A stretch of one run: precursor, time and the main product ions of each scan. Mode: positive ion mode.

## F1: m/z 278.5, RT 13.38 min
107.2 1
122.2 1
151.2 40
166.3 84
167.3 2
173.5 2
219.3 10
278.5 100

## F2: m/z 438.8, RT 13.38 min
89.1 80
90.2 16
133.2 61
134.2 21
177.3 9
178.3 5
239.4 100
240.4 82
241.4 9
422.8 9

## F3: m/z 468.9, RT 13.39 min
81.2 7
89.1 68
109.2 6
133.2 48
177.3 17
239.4 8
283.5 100
284.5 12
451.8 11
468.9 39

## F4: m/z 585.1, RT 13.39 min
87.1 8
89.1 100
130.2 8
133.2 81
173.5 18
177.3 25
371.6 89
372.6 22
585.0 10
585.1 21

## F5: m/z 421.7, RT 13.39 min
69.1 8
89.1 68
109.2 8
127.2 8
133.2 50
173.5 10
177.3 9
195.3 14
239.4 100
407.7 10

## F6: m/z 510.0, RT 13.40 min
253.5 19
254.5 71
255.5 100
271.5 21
281.6 22
282.6 58
283.6 13
299.6 20
509.9 19
510.0 35

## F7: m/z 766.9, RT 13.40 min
114.2 10
161.0 9
173.5 100
173.5 20
232.6 11
391.6 11
425.5 11
464.9 11
505.3 10
508.2 10

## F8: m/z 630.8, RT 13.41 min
114.2 11
223.3 29
225.3 14
285.3 19
299.4 35
355.4 100
356.4 27
359.4 13
371.5 20
429.5 17

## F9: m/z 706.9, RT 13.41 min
223.3 56
285.3 44
299.4 38
345.3 37
355.4 67
357.4 55
359.4 100
360.4 38
371.5 42
415.5 75

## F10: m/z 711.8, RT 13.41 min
88.5 2
133.2 3
146.8 4
146.9 4
173.5 3
541.4 3
711.8 3
711.8 100
712.1 11
712.2 3

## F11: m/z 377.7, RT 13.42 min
71.2 6
89.1 95
107.2 7
130.2 10
133.2 51
151.2 13
177.3 10
195.3 100
196.3 8
377.6 8

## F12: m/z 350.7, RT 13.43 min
71.2 5
85.2 4
89.1 69
90.2 2
107.2 4
130.2 7
133.2 11
151.2 100
152.3 5
173.5 2

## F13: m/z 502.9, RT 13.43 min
95.2 33
109.2 36
255.4 34
403.7 62
421.7 100
422.7 40
435.8 42
453.8 65
454.8 32
502.8 68

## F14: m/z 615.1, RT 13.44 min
87.1 7
89.1 100
130.2 9
133.2 90
173.5 6
177.3 29
415.7 79
416.7 15
598.1 15
615.1 46

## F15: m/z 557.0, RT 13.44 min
87.1 8
89.1 100
133.2 89
134.2 8
173.5 13
177.3 25
327.5 8
371.6 86
372.6 24
557.0 22

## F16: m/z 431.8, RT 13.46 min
97.2 27
125.2 44
139.2 29
185.3 23
203.3 100
217.4 54
231.4 39
245.4 63
259.4 64
401.7 66

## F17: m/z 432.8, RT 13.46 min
97.2 24
107.2 14
125.2 39
163.3 18
203.3 100
217.4 29
231.4 20
245.4 30
259.4 45
401.7 33

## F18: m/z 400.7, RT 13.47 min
69.1 37
97.2 32
109.2 39
123.2 30
155.3 39
305.6 60
333.6 100
351.6 44
369.7 41
400.7 44

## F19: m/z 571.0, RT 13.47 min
89.1 91
130.2 9
133.2 85
134.2 7
177.3 27
371.6 100
372.6 18
554.0 19
555.0 8
571.0 31

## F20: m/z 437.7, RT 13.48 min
89.1 50
130.2 2
133.2 43
151.2 4
177.3 8
195.3 4
239.4 100
421.8 6
437.7 65
437.8 7

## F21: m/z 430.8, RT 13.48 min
81.2 37
95.2 47
109.2 46
123.2 33
321.6 43
331.6 68
335.6 92
349.6 65
363.6 63
381.7 100

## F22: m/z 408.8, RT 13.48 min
69.1 5
89.1 45
107.2 4
130.2 5
133.2 30
173.5 6
177.3 6
195.3 100
196.3 7
408.7 11

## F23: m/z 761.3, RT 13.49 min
87.1 10
89.1 76
130.2 11
133.2 100
173.5 12
177.3 34
221.4 8
547.9 86
548.9 32
761.3 62

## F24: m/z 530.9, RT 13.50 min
81.2 32
95.2 40
109.2 31
111.2 34
173.5 41
173.5 100
255.4 30
482.8 31
530.8 36
530.9 81

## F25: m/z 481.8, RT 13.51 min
71.2 5
89.1 82
133.2 57
177.3 19
195.3 5
283.5 100
421.7 24
422.7 7
465.8 27
481.8 100

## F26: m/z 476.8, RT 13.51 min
117.2 53
171.3 55
173.5 10
241.4 46
265.5 8
271.5 47
339.6 33
381.7 100
382.7 27
441.8 8

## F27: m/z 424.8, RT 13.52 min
89.1 58
133.2 45
151.2 5
177.3 9
195.3 9
239.4 100
240.4 9
343.5 6
407.7 9
424.7 6

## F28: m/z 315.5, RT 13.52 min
77.8 5
133.2 5
173.5 44
180.8 5
259.4 6
259.5 12
304.2 5
315.5 4
315.5 100
315.6 6

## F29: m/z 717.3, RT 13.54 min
87.1 8
89.1 100
130.2 7
133.2 89
134.2 6
177.3 25
221.4 6
503.8 74
504.8 26
717.3 44

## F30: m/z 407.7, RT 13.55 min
89.1 46
95.2 7
107.2 5
109.2 6
133.2 32
151.2 6
173.5 10
177.3 5
195.3 100
407.7 90

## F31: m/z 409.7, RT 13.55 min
71.2 3
89.1 15
95.2 4
109.2 4
133.2 13
195.3 29
196.3 10
345.6 4
409.6 4
409.7 100

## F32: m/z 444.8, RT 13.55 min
95.2 28
109.2 44
123.2 33
173.5 34
203.3 36
345.6 36
349.7 42
377.7 30
395.7 48
444.8 100

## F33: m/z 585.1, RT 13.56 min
89.1 100
90.2 13
133.2 82
134.2 17
173.5 19
173.5 15
177.3 24
371.6 54
372.6 67
373.6 13

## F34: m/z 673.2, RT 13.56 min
87.1 7
89.1 100
130.2 10
133.2 92
134.2 6
177.3 29
221.4 5
459.7 82
460.7 22
673.2 47

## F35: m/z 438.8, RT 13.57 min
71.2 5
89.1 71
133.2 55
151.2 6
177.3 9
195.3 5
239.4 100
240.4 9
421.8 19
422.8 4

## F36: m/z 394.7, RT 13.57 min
71.2 10
85.2 6
89.1 63
130.2 7
133.2 37
177.3 8
195.3 100
196.3 7
377.7 35
378.7 9

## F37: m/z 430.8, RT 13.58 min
81.2 27
95.2 30
109.2 25
123.2 29
321.6 34
331.6 40
335.6 53
349.6 73
363.6 26
381.7 100

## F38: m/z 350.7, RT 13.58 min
71.2 26
85.2 14
89.1 100
90.2 27
130.2 9
133.2 26
151.2 92
152.3 40
173.5 17
334.6 37

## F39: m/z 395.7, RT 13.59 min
89.1 90
90.2 19
133.2 46
134.2 16
173.5 20
195.3 100
196.3 55
345.6 24
363.7 18
378.7 34

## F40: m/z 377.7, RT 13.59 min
71.2 27
85.2 15
89.1 100
117.2 18
133.2 41
151.2 13
179.3 17
195.3 58
213.4 17
227.4 17

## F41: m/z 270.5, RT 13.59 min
57.1 23
71.2 20
158.3 17
173.5 24
197.7 4
225.4 4
230.5 15
253.4 5
270.5 100
270.6 75

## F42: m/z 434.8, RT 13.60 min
89.1 3
121.2 4
139.2 7
217.4 5
229.4 4
243.4 100
244.4 10
273.4 21
274.4 3
285.5 7

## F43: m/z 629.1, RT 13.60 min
87.1 5
89.1 99
130.2 8
133.2 97
177.3 29
221.4 6
327.5 5
415.7 100
416.7 21
629.1 46

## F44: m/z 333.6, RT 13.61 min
69.1 4
71.2 30
85.2 15
89.1 100
107.2 6
130.2 6
133.2 20
151.2 45
165.2 4
333.6 3

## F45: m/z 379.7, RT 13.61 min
89.1 43
133.2 19
173.5 15
195.3 86
263.5 37
264.5 9
319.6 43
347.6 100
348.6 27
363.7 9

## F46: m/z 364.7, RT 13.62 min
71.2 9
73.1 8
81.2 7
89.1 69
95.2 8
133.2 14
151.2 100
173.5 12
333.6 12
333.6 22

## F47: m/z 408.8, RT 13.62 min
73.1 4
89.1 52
130.2 5
133.2 29
151.2 6
173.5 11
177.3 6
195.3 100
196.3 7
363.7 7

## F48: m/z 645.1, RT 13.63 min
87.1 9
89.1 100
133.2 83
135.2 9
177.3 28
415.7 8
459.7 79
460.7 24
606.2 8
645.1 44

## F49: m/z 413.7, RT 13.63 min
81.2 24
95.2 36
109.2 48
123.2 24
173.5 34
308.6 22
331.6 29
349.6 33
382.6 55
413.7 100

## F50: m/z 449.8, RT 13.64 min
71.2 6
85.2 5
123.2 7
141.3 11
173.5 11
241.5 7
409.7 7
449.7 22
449.8 100
449.8 7

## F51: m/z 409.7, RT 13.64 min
89.1 59
95.2 10
109.2 9
133.2 36
134.2 9
173.5 35
195.3 100
196.3 45
277.5 13
409.7 82

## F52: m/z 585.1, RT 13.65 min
89.1 100
90.2 26
133.2 79
134.2 20
173.5 18
173.5 17
177.3 17
371.6 31
372.6 59
373.6 54

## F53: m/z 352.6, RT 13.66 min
111.2 6
173.5 9
236.4 5
242.5 12
292.5 28
293.5 6
310.5 12
338.5 37
339.6 7
352.6 100

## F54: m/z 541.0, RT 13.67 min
89.1 75
130.2 7
133.2 80
134.2 6
177.3 20
239.4 5
283.5 6
327.5 100
328.5 23
541.0 13

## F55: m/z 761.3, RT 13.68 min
87.1 8
89.1 80
131.2 7
133.2 100
173.5 8
177.3 46
221.4 13
547.9 98
548.9 38
761.3 92

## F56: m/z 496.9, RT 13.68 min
89.1 100
90.2 18
130.2 9
133.2 67
134.2 22
177.3 20
178.3 10
283.5 95
284.5 88
285.5 16

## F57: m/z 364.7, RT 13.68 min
71.2 6
73.1 16
89.1 55
117.2 10
133.2 14
151.2 100
152.3 4
173.5 7
333.6 4
333.6 5

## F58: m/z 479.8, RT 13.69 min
87.1 10
89.1 24
133.2 23
173.5 7
239.4 23
269.5 10
283.5 19
439.6 11
479.8 100
479.8 8

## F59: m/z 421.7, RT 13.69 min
87.1 6
89.1 6
95.1 2
95.2 2
133.2 5
169.3 2
173.5 6
195.3 11
239.4 4
421.7 100

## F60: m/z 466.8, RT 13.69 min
87.1 89
89.1 52
95.2 11
109.2 11
133.2 41
173.5 39
239.4 100
385.6 21
466.8 22
466.9 15

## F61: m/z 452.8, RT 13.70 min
89.1 47
130.2 5
133.2 42
134.2 2
151.2 5
177.3 7
195.3 4
239.4 100
240.4 9
435.8 2

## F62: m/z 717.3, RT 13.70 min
87.1 12
89.1 100
131.2 5
133.2 85
134.2 5
173.5 14
177.3 24
503.8 65
504.8 21
717.3 43

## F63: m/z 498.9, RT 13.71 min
89.1 100
90.2 17
133.2 62
134.2 23
177.3 18
178.3 11
283.5 52
284.5 78
285.5 77
498.9 12

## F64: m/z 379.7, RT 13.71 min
89.1 46
133.2 29
151.2 13
195.3 89
291.5 62
292.5 15
319.6 52
347.6 100
348.6 25
363.7 13

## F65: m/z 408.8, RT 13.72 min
89.1 40
90.2 1
107.2 4
130.2 4
133.2 26
151.2 5
177.3 6
195.3 100
196.3 8
391.7 1

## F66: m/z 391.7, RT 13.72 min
87.1 6
89.1 90
107.2 7
133.2 47
149.2 3
151.2 12
177.3 9
195.3 100
196.3 6
391.7 4

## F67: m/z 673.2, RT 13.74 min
87.1 8
89.1 86
130.2 8
133.2 85
177.3 33
221.4 9
371.6 6
459.7 100
460.7 24
673.2 58

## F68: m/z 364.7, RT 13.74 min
71.2 2
89.1 64
90.2 2
107.2 3
117.2 3
130.2 3
133.2 11
151.2 100
152.3 5
224.4 2

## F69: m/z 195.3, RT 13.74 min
89.1 100
107.2 5
130.2 8
132.8 4
133.2 25
146.8 6
146.9 5
154.3 6
173.5 5
195.3 11

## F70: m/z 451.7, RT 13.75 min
89.1 37
130.2 3
133.2 35
151.2 4
173.5 2
177.3 6
195.3 3
239.4 100
435.8 3
451.8 20

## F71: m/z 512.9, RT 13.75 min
89.1 91
133.2 75
173.5 13
177.3 19
283.5 10
327.5 100
328.5 19
495.9 9
512.9 7
512.9 12

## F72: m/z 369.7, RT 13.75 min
119.4 1
146.8 1
146.8 1
146.8 1
173.5 2
324.6 4
369.6 23
369.7 100
369.8 2
369.8 18

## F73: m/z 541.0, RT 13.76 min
89.1 62
130.2 5
133.2 64
134.2 4
177.3 15
239.4 4
283.5 4
327.5 100
328.5 22
541.0 14

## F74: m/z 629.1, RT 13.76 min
87.1 5
89.1 100
133.2 86
134.2 5
177.3 27
221.4 6
371.6 4
415.7 90
416.7 18
629.1 46

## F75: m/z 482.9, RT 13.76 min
89.1 70
133.2 56
134.2 3
177.3 16
195.3 4
239.4 5
283.5 100
284.5 16
465.8 6
482.9 5

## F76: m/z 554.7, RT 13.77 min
114.2 30
223.3 64
225.3 23
285.3 39
299.4 43
300.4 12
355.4 100
356.4 40
371.5 62
372.5 30

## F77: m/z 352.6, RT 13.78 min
89.1 3
173.5 5
173.5 8
292.5 38
293.5 7
310.5 10
338.5 62
339.6 14
352.6 100
352.6 3

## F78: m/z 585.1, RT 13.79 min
89.1 87
130.2 7
133.2 77
134.2 6
177.3 23
283.5 6
327.5 5
371.6 100
372.6 21
585.1 29

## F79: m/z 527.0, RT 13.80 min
89.1 100
90.2 15
133.2 92
134.2 23
173.5 29
177.3 21
327.5 79
328.5 78
329.5 16
479.8 12

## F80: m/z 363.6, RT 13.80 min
89.1 28
133.2 7
135.3 4
151.2 51
191.3 8
303.6 22
304.6 5
331.6 100
332.6 24
363.6 10

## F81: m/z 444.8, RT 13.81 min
81.2 25
95.2 42
109.2 28
215.4 46
345.6 52
349.7 54
359.7 24
363.6 51
377.7 47
395.7 100

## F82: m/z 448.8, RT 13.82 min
157.2 12
173.5 12
229.4 6
231.4 6
257.4 5
287.5 7
313.5 100
314.6 17
343.6 6
399.7 6

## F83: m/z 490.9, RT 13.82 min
157.3 10
171.3 100
172.3 14
173.5 12
199.4 11
255.4 18
285.5 72
286.5 14
490.8 9
490.8 12

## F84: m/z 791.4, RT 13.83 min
89.1 17
133.2 27
173.5 33
173.5 100
177.3 12
260.8 13
422.2 12
433.2 12
591.9 16
702.7 14

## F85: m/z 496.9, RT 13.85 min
89.1 56
130.2 6
133.2 48
177.3 16
195.3 4
239.4 4
283.5 100
284.5 15
479.9 5
496.9 6

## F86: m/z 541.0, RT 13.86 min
89.1 89
133.2 82
134.2 6
177.3 20
239.4 4
283.5 6
327.5 100
328.5 22
523.9 5
541.0 15

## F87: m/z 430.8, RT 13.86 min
81.2 34
95.2 43
109.2 40
123.2 26
303.6 50
331.6 66
335.6 84
349.6 100
367.6 47
381.7 81

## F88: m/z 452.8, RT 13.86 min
89.1 51
130.2 4
133.2 43
134.2 2
151.2 5
177.3 8
195.3 4
239.4 100
240.4 9
435.8 4

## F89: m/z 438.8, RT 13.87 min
89.1 54
133.2 46
134.2 2
151.2 4
173.5 2
177.3 8
195.3 5
239.4 100
240.4 8
421.8 5

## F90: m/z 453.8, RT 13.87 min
89.1 66
90.2 13
130.2 8
133.2 56
134.2 18
177.3 9
239.4 100
240.4 70
241.4 7
453.8 16

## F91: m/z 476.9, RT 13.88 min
109.2 50
173.5 99
173.6 50
199.3 100
199.4 30
243.4 55
257.4 29
412.5 52
445.8 32
476.8 60

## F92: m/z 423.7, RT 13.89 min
89.1 26
109.2 3
133.2 23
173.5 7
177.3 4
195.3 7
239.4 59
407.7 6
423.6 10
423.7 100

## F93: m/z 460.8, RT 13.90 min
81.2 21
83.2 33
95.2 21
109.2 21
171.3 69
173.5 100
173.5 39
183.3 22
215.3 24
227.4 26

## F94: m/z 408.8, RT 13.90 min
89.1 44
107.2 4
130.2 5
133.2 28
134.2 2
151.2 6
177.3 6
195.3 100
196.3 8
391.7 3

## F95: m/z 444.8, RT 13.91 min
81.2 22
95.2 29
109.2 22
123.2 28
187.3 24
345.6 49
349.7 33
363.6 97
377.7 25
395.7 100

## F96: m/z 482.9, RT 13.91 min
89.1 63
130.2 6
133.2 52
173.5 4
177.3 16
195.3 5
283.5 100
284.5 15
465.8 6
482.9 5

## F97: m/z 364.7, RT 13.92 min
71.2 7
85.2 4
89.1 67
107.2 4
130.2 4
133.2 13
151.2 100
152.3 5
271.5 3
332.6 3

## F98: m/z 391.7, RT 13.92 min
87.1 7
89.1 90
107.2 9
129.2 14
133.2 54
149.2 8
151.2 13
177.3 8
195.3 100
196.3 8

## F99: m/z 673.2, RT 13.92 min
87.1 9
89.1 100
117.2 7
133.2 86
173.5 28
177.3 26
459.7 36
656.2 17
657.2 12
673.2 43

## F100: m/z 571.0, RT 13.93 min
87.1 5
89.1 90
133.2 68
173.5 5
177.3 28
283.5 6
371.6 100
372.6 22
554.0 7
571.0 26

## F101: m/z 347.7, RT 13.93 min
69.1 13
71.2 34
85.2 19
89.1 100
103.2 7
130.2 10
133.2 19
151.2 71
173.5 40
347.6 10

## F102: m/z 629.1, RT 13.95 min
85.2 8
89.1 100
130.2 10
133.2 86
177.3 27
415.7 50
416.7 10
612.1 35
613.1 14
629.1 54

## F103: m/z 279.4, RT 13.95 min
90.1 1
173.5 4
201.2 13
214.9 1
219.3 35
220.3 1
253.3 1
279.4 100
279.5 3
279.5 1

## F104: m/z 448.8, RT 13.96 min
113.2 8
121.2 7
173.3 8
229.4 40
243.4 100
244.4 7
259.4 18
273.4 14
299.5 45
313.5 11

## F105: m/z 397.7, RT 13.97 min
69.1 10
109.2 11
121.2 10
135.3 9
149.2 32
173.5 23
319.6 10
347.6 100
348.6 18
379.7 14

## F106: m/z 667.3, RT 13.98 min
159.0 5
167.1 5
173.5 52
283.5 100
284.5 20
309.6 77
310.6 18
311.6 12
401.7 5
667.3 93

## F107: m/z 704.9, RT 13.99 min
173.5 23
223.3 66
225.3 28
285.3 21
299.4 76
355.4 100
356.4 34
359.4 29
371.5 36
429.5 36

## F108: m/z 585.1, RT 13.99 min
89.1 100
90.2 13
133.2 64
134.2 13
173.5 26
177.3 24
371.6 46
372.6 40
569.0 31
570.0 9

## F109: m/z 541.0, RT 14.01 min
71.2 11
85.2 11
89.1 100
133.2 85
177.3 25
327.5 83
328.5 19
523.9 40
524.9 23
541.0 23

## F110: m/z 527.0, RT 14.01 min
89.1 79
133.2 77
134.2 5
173.5 9
177.3 21
327.5 100
328.5 21
509.9 5
526.9 10
527.0 12

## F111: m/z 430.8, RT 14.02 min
95.2 16
173.5 21
311.6 10
321.6 20
331.6 38
349.6 100
350.6 20
367.6 79
368.7 16
381.7 38

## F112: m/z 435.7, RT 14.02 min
87.1 8
89.1 16
133.2 10
151.2 4
170.9 3
173.5 10
228.5 3
231.9 3
239.4 10
435.7 100

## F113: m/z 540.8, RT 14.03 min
71.2 6
89.1 79
133.2 78
177.3 21
283.5 6
327.5 100
328.5 10
523.9 30
524.9 6
541.0 26

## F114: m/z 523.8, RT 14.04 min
109.2 5
163.2 20
327.6 16
365.6 10
366.6 20
382.7 12
404.7 13
463.8 9
464.8 100
465.8 26

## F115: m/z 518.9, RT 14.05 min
95.2 2
97.2 2
117.2 2
159.2 100
160.2 8
265.5 6
381.7 51
382.7 17
441.8 5
442.8 2

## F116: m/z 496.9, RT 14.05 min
71.2 13
85.2 7
89.1 100
133.2 66
177.3 22
283.5 91
284.5 14
479.9 42
480.9 16
496.9 9

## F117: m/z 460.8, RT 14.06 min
121.2 41
139.2 44
153.3 35
203.3 43
217.4 100
231.4 100
245.4 54
259.4 93
273.5 75
429.7 76

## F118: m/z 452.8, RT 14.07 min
71.2 16
85.2 11
89.1 90
130.2 9
133.2 69
177.3 14
239.4 100
240.4 8
435.8 84
436.8 20

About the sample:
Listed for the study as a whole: Synechococcus, environmental samples
Mass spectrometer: Orbitrap ID-X
Preparation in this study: Solid-phase extraction (PPL) of marine DOM and algal extracts; LC-MS/MS on Orbitrap ID-X, positive mode, data-dependent MS2.
Extract: PPL solid-phase extraction
Method: Orbitrap ID-X, positive mode, MS2
Material: marine dissolved organic matter
Dataset: DOM Interlab-LCMS 2021 - lab13
MassIVE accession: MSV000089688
